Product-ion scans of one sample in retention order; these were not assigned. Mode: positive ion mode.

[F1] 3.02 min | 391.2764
{"mz": [148.858, 149.021, 203.080, 246.894, 271.900, 304.935, 305.857, 307.174, 307.251, 307.872, 312.865, 317.203, 328.850, 338.873, 348.872, 356.858, 384.298, 389.250, 389.301],
 "intensity": [3311, 10000, 2374, 2446, 3740, 2734, 3237, 2590, 3884, 2590, 3167, 3167, 1439, 2446, 1870, 1798, 3525, 1870, 3958]}

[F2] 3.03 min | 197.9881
{"mz": [87.938, 106.993, 112.956, 116.976, 118.958, 120.068, 120.938, 121.951, 125.951, 128.935, 134.948, 138.948, 140.960, 156.073, 156.940, 156.962, 174.974, 176.973, 179.924, 179.980, 184.072, 196.168],
 "intensity": [3311, 3245, 1722, 2119, 2981, 2318, 2185, 1722, 2649, 2715, 3906, 4636, 2915, 2119, 1987, 10000, 5894, 2318, 2450, 2384, 1788, 1987]}

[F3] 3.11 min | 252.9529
{"mz": [108.958, 127.072, 134.940, 140.915, 146.915, 148.014, 151.108, 164.969, 167.914, 180.919, 183.913, 186.905, 189.971, 198.935, 199.907, 201.919, 203.080, 216.936, 216.979, 234.953, 235.944, 252.950],
 "intensity": [2688, 1625, 3438, 3374, 3625, 3188, 2563, 2188, 1813, 2876, 1813, 2563, 2438, 4875, 1625, 3062, 2438, 10000, 2563, 6938, 2125, 3999]}

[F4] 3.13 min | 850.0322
{"mz": [227.929, 325.233, 569.914, 594.652, 716.161, 758.628, 760.943, 779.631, 808.003, 808.102, 809.000, 809.545, 809.992, 810.032, 810.219, 810.837, 813.202, 817.868, 824.805, 850.042],
 "intensity": [847, 706, 876, 989, 508, 706, 339, 649, 10000, 1328, 1271, 706, 989, 452, 339, 424, 678, 508, 565, 1921]}

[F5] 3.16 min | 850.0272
{"mz": [426.828, 458.545, 466.886, 509.876, 632.742, 648.972, 649.981, 659.955, 677.148, 678.133, 703.673, 717.638, 808.000, 808.158, 809.004, 809.020, 809.823, 809.981, 810.741, 811.370, 813.020, 847.950],
 "intensity": [1588, 650, 686, 1011, 1300, 1119, 939, 1191, 1335, 975, 1191, 867, 10000, 1191, 3718, 4297, 1407, 1083, 830, 614, 1227, 722]}

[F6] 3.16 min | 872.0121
{"mz": [532.494, 676.931, 703.715, 745.648, 755.321, 761.625, 798.697, 829.983, 830.101, 830.966],
 "intensity": [819, 4918, 6556, 4918, 3769, 5573, 6064, 10000, 7538, 4918]}

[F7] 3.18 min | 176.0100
{"mz": [100.962, 120.940, 120.955, 121.953, 122.954, 134.938, 138.953, 138.960, 140.967, 156.963, 158.971, 168.968],
 "intensity": [4755, 3292, 5000, 4877, 5854, 5000, 10000, 6217, 5118, 4510, 5854, 4632]}

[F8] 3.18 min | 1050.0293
{"mz": [129.052, 130.055, 367.177, 507.784, 508.268, 724.742, 828.777, 838.800, 841.113, 909.154, 943.999, 1005.963, 1027.980],
 "intensity": [10000, 1713, 1301, 993, 1267, 959, 891, 1130, 891, 1096, 1713, 616, 651]}

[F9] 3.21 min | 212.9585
{"mz": [106.966, 126.960, 138.909, 138.967, 139.012, 146.972, 155.810, 156.977, 161.977, 163.961, 168.977, 173.957, 176.973, 178.972],
 "intensity": [10000, 6460, 4614, 6152, 4460, 6768, 2000, 7075, 2461, 6152, 10000, 6309, 6309, 4768]}

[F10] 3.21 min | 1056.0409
{"mz": [135.049, 140.051, 180.060, 513.324, 624.757, 700.034, 720.407, 732.068, 834.533, 855.594, 872.796, 898.652, 929.485, 943.993, 944.539, 944.964, 1054.317],
 "intensity": [3601, 3601, 1700, 4199, 3101, 4099, 500, 2500, 4299, 900, 2200, 2400, 3701, 10000, 1300, 2500, 2100]}

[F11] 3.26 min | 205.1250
{"mz": [97.047, 104.958, 120.953, 138.965, 148.960, 156.972, 166.959, 176.978],
 "intensity": [4333, 3999, 3777, 10000, 3889, 2666, 3555, 5000]}

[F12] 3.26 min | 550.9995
{"mz": [105.068, 115.963, 117.959, 118.959, 152.998, 173.002, 249.978, 315.989, 319.992, 332.866, 341.230, 348.809, 357.019, 359.944, 394.862, 424.963, 428.854, 433.938, 440.844, 467.802, 494.984, 513.802],
 "intensity": [4324, 3604, 10000, 3333, 3333, 3694, 2433, 4233, 4956, 2793, 3333, 2703, 5586, 3965, 3333, 2612, 2793, 2343, 3784, 2793, 3513, 2343]}

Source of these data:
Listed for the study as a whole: Acropora, Porites
Mass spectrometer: maXis
Extract: 70% methanol
Material: coral or algae tissue disc
Transect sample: C
Setting: Malden island
Method: maXis qTOF positive mode
Data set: Southern Line Islands Coral Interactions metabolome
